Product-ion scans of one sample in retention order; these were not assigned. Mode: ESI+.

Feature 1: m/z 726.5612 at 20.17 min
1. 175.124,999
2. 201.176,911
3. 227.167,859

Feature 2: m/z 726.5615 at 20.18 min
1. 483.258,638
2. 630.413,563
3. 646.803,542
4. 692.411,638
5. 724.522,999

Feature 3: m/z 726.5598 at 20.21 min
1. 131.089,822
2. 372.337,886
3. 724.555,999

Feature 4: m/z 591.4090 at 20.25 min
1. 76.961,52
2. 97.103,52
3. 157.102,106
4. 199.144,80
5. 255.218,122
6. 257.213,330
7. 258.289,43
8. 273.218,142
9. 274.227,74
10. 301.218,167
11. 330.358,45
12. 411.360,999
13. 412.361,228
14. 413.373,113
15. 414.403,50
16. 429.365,45
17. 430.377,64
18. 477.168,52
19. 517.373,44
20. 554.807,55
21. 572.817,64
22. 575.383,43

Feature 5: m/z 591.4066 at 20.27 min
1. 99.111,47
2. 138.140,61
3. 145.095,57
4. 149.128,46
5. 160.113,41
6. 168.109,38
7. 189.177,41
8. 191.122,60
9. 199.164,54
10. 245.156,45
11. 245.218,43
12. 255.213,89
13. 257.205,193
14. 273.218,141
15. 283.202,62
16. 301.219,137
17. 337.318,48
18. 372.323,57
19. 411.358,999
20. 412.360,303
21. 413.430,42
22. 429.363,83

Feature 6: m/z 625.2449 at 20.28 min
1. 107.081,381
2. 226.054,306
3. 245.149,352
4. 273.220,641
5. 301.224,583
6. 319.222,306
7. 325.254,358
8. 464.246,300
9. 494.255,283
10. 495.260,283
11. 538.262,999
12. 539.251,422
13. 565.234,762
14. 566.251,387
15. 581.261,341
16. 588.512,364
17. 589.426,329
18. 607.247,577
19. 608.251,993
20. 609.252,416

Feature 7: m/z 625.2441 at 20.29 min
1. 161.154,328
2. 191.043,265
3. 255.202,333
4. 257.215,454
5. 273.241,468
6. 301.213,593
7. 493.285,304
8. 536.240,299
9. 537.256,314
10. 538.263,458
11. 540.267,265
12. 565.240,936
13. 581.260,487
14. 581.325,540
15. 581.369,275
16. 607.254,386
17. 607.466,342
18. 607.524,372
19. 608.289,999
20. 609.232,294
21. 609.303,714
22. 609.415,304

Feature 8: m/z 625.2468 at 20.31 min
1. 249.237,201
2. 255.226,322
3. 273.224,416
4. 301.207,215
5. 309.189,204
6. 319.216,195
7. 381.249,204
8. 485.219,184
9. 521.227,241
10. 523.271,171
11. 536.211,453
12. 537.242,238
13. 538.246,500
14. 539.246,272
15. 548.238,258
16. 565.226,597
17. 565.324,168
18. 566.256,318
19. 607.258,624
20. 608.248,999
21. 609.244,332
22. 609.337,362

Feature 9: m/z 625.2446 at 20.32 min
1. 107.087,153
2. 139.051,146
3. 255.208,214
4. 267.139,126
5. 289.217,138
6. 301.219,254
7. 319.238,232
8. 521.254,199
9. 536.257,413
10. 538.243,632
11. 538.301,327
12. 539.254,201
13. 547.234,126
14. 565.233,534
15. 565.298,342
16. 566.248,209
17. 581.283,274
18. 581.346,244
19. 607.248,272
20. 608.259,999
21. 609.275,279
22. 609.356,184

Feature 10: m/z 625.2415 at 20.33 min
1. 95.098,198
2. 232.147,169
3. 273.224,310
4. 301.202,201
5. 469.173,172
6. 522.257,297
7. 536.256,275
8. 538.248,495
9. 538.299,335
10. 539.245,329
11. 539.301,233
12. 565.236,450
13. 565.378,176
14. 566.249,508
15. 581.224,278
16. 582.366,185
17. 607.240,345
18. 607.296,201
19. 608.251,999
20. 608.370,351
21. 609.268,393
22. 609.347,329

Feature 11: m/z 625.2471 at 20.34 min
1. 201.160,187
2. 255.211,218
3. 285.218,197
4. 301.220,221
5. 448.223,221
6. 477.209,197
7. 497.327,187
8. 536.238,353
9. 538.255,764
10. 539.260,187
11. 565.255,826
12. 566.219,245
13. 581.273,245
14. 606.583,204
15. 608.259,999
16. 609.250,335
17. 609.342,207

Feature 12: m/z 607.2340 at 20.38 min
1. 149.149,583
2. 247.122,614
3. 289.206,520
4. 547.222,999

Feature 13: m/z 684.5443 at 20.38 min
1. 255.209,999
2. 587.429,822
3. 635.440,903

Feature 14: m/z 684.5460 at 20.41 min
1. 403.314,692
2. 599.540,999
3. 667.367,628
4. 682.546,653

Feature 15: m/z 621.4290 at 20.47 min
1. 109.102,91
2. 127.114,88
3. 135.113,87
4. 145.098,80
5. 159.115,100
6. 173.131,77
7. 187.150,71
8. 201.165,274
9. 229.197,86
10. 255.216,208
11. 256.217,114
12. 257.223,182
13. 258.224,170
14. 267.203,102
15. 273.221,389
16. 285.217,527
17. 286.216,188
18. 301.220,342
19. 302.211,72
20. 603.437,999
21. 604.435,442
22. 605.441,153

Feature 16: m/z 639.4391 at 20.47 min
1. 109.102,123
2. 131.085,121
3. 145.098,103
4. 147.113,92
5. 159.115,93
6. 199.146,95
7. 245.151,95
8. 255.212,283
9. 256.213,92
10. 257.221,285
11. 267.202,90
12. 273.217,423
13. 285.219,396
14. 301.222,309
15. 302.213,139
16. 303.230,111
17. 603.433,999
18. 603.655,100
19. 604.439,444
20. 605.463,98
21. 621.458,128
22. 622.442,132

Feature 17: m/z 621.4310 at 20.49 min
1. 119.085,62
2. 127.115,60
3. 131.093,90
4. 145.102,121
5. 147.111,78
6. 187.145,126
7. 199.147,108
8. 201.165,163
9. 231.128,68
10. 243.210,63
11. 245.153,76
12. 255.212,265
13. 256.216,106
14. 257.226,258
15. 273.222,341
16. 285.217,581
17. 286.220,109
18. 301.214,276
19. 585.430,65
20. 603.437,999
21. 604.438,512
22. 605.441,101

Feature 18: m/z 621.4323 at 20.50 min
1. 109.099,122
2. 127.110,74
3. 131.085,77
4. 145.098,91
5. 187.141,89
6. 201.161,93
7. 255.210,246
8. 257.223,254
9. 258.229,71
10. 273.221,333
11. 274.224,74
12. 283.206,81
13. 285.219,343
14. 286.221,107
15. 301.216,371
16. 303.229,84
17. 557.424,79
18. 585.431,75
19. 603.437,999
20. 604.444,468
21. 605.450,120
22. 621.436,88

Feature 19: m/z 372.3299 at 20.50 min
1. 62.060,999
2. 69.069,63
3. 70.030,95
4. 71.085,78
5. 81.072,56
6. 83.085,146
7. 85.101,74
8. 88.038,344
9. 95.083,78
10. 97.100,170
11. 109.098,49
12. 111.117,68
13. 121.101,164
14. 123.117,58
15. 135.113,59
16. 149.126,64
17. 275.279,77
18. 336.332,156
19. 337.311,68
20. 338.318,50
21. 354.337,447
22. 355.329,90

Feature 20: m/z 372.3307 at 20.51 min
1. 62.060,999
2. 69.069,220
3. 70.028,148
4. 71.084,70
5. 81.068,144
6. 83.086,201
7. 85.101,78
8. 88.039,401
9. 93.070,55
10. 95.086,123
11. 97.099,146
12. 107.084,61
13. 109.099,88
14. 111.117,120
15. 121.099,90
16. 135.115,108
17. 149.130,47
18. 275.277,51
19. 336.324,228
20. 337.313,231
21. 354.337,567
22. 355.343,155

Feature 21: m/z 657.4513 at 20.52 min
1. 109.102,63
2. 143.082,53
3. 215.175,45
4. 255.208,264
5. 256.206,44
6. 257.225,190
7. 257.269,96
8. 273.218,418
9. 274.220,101
10. 274.268,56
11. 283.200,48
12. 285.218,320
13. 301.216,411
14. 302.215,81
15. 303.237,88
16. 319.223,53
17. 586.410,61
18. 603.442,999
19. 604.434,301
20. 605.450,131
21. 621.444,93
22. 622.466,71

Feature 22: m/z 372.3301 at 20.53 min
1. 62.060,999
2. 69.069,99
3. 70.028,173
4. 71.084,78
5. 81.070,84
6. 83.084,183
7. 84.088,48
8. 85.101,49
9. 88.038,372
10. 95.086,135
11. 97.063,91
12. 97.100,203
13. 109.099,44
14. 111.115,99
15. 121.099,120
16. 135.116,104
17. 149.136,75
18. 275.270,82
19. 336.323,160
20. 337.307,128
21. 354.333,516
22. 355.335,126

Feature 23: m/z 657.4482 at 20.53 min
1. 133.100,104
2. 145.100,122
3. 189.089,91
4. 199.147,155
5. 201.154,66
6. 201.190,70
7. 245.153,79
8. 255.216,206
9. 257.224,227
10. 273.218,400
11. 274.222,114
12. 283.202,84
13. 285.215,347
14. 286.230,73
15. 301.207,390
16. 302.214,131
17. 319.246,80
18. 603.439,999
19. 603.619,108
20. 604.437,570
21. 604.521,161
22. 605.434,72

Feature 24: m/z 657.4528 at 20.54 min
1. 109.101,80
2. 131.082,70
3. 143.085,54
4. 145.102,103
5. 149.127,49
6. 199.151,51
7. 231.135,56
8. 255.209,223
9. 256.209,52
10. 258.234,61
11. 273.223,186
12. 274.216,95
13. 283.198,58
14. 285.100,66
15. 285.219,176
16. 286.221,101
17. 301.216,366
18. 302.211,53
19. 603.438,999
20. 604.438,438
21. 605.442,108
22. 605.529,58

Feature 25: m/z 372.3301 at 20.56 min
1. 62.060,999
2. 69.068,132
3. 70.028,155
4. 71.085,68
5. 81.070,88
6. 83.085,165
7. 85.099,49
8. 88.039,418
9. 93.068,57
10. 95.086,106
11. 97.065,66
12. 97.100,201
13. 109.102,65
14. 111.117,110
15. 121.100,145
16. 135.116,105
17. 149.132,72
18. 275.271,83
19. 336.323,165
20. 337.310,177
21. 354.334,643
22. 355.338,161

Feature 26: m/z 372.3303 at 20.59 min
1. 62.059,999
2. 67.053,53
3. 69.069,124
4. 70.027,141
5. 71.085,65
6. 81.069,87
7. 83.084,205
8. 85.101,69
9. 88.038,400
10. 95.085,75
11. 97.064,53
12. 97.100,161
13. 107.085,51
14. 109.100,60
15. 111.114,92
16. 121.100,156
17. 135.118,89
18. 149.132,51
19. 336.323,141
20. 337.312,157
21. 354.334,624
22. 355.339,121

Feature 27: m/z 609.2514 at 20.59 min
1. 356.192,331
2. 367.283,337
3. 559.230,266
4. 591.250,999
5. 592.240,271
6. 592.315,434
7. 607.208,304

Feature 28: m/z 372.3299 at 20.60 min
1. 62.060,999
2. 63.062,49
3. 67.053,65
4. 69.070,99
5. 70.028,191
6. 71.085,100
7. 81.069,81
8. 83.085,189
9. 85.100,55
10. 88.038,447
11. 95.085,112
12. 97.101,180
13. 109.100,109
14. 111.116,85
15. 121.101,124
16. 135.116,113
17. 149.131,55
18. 275.272,67
19. 336.326,160
20. 337.312,153
21. 354.334,615
22. 355.343,117

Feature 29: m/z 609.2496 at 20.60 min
1. 161.141,255
2. 549.238,264
3. 578.327,277
4. 591.262,999
5. 591.336,601
6. 592.257,532
7. 592.318,554

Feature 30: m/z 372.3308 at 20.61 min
1. 62.060,999
2. 69.070,115
3. 70.028,181
4. 71.084,78
5. 81.069,78
6. 83.085,175
7. 85.099,56
8. 88.038,419
9. 95.085,115
10. 97.063,61
11. 97.102,194
12. 109.100,93
13. 111.079,61
14. 111.116,81
15. 121.101,110
16. 135.117,76
17. 149.129,74
18. 275.269,65
19. 336.328,142
20. 337.309,160
21. 354.334,635
22. 355.340,131

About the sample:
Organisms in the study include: Myoporeae, Eremophila, Bontia daphnoides, Myoporum
Mass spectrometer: micrOTOF-Q II
Study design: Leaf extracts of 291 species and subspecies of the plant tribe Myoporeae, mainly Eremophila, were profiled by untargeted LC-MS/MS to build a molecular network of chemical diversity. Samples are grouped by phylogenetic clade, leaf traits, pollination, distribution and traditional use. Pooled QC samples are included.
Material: leaf extract
Project: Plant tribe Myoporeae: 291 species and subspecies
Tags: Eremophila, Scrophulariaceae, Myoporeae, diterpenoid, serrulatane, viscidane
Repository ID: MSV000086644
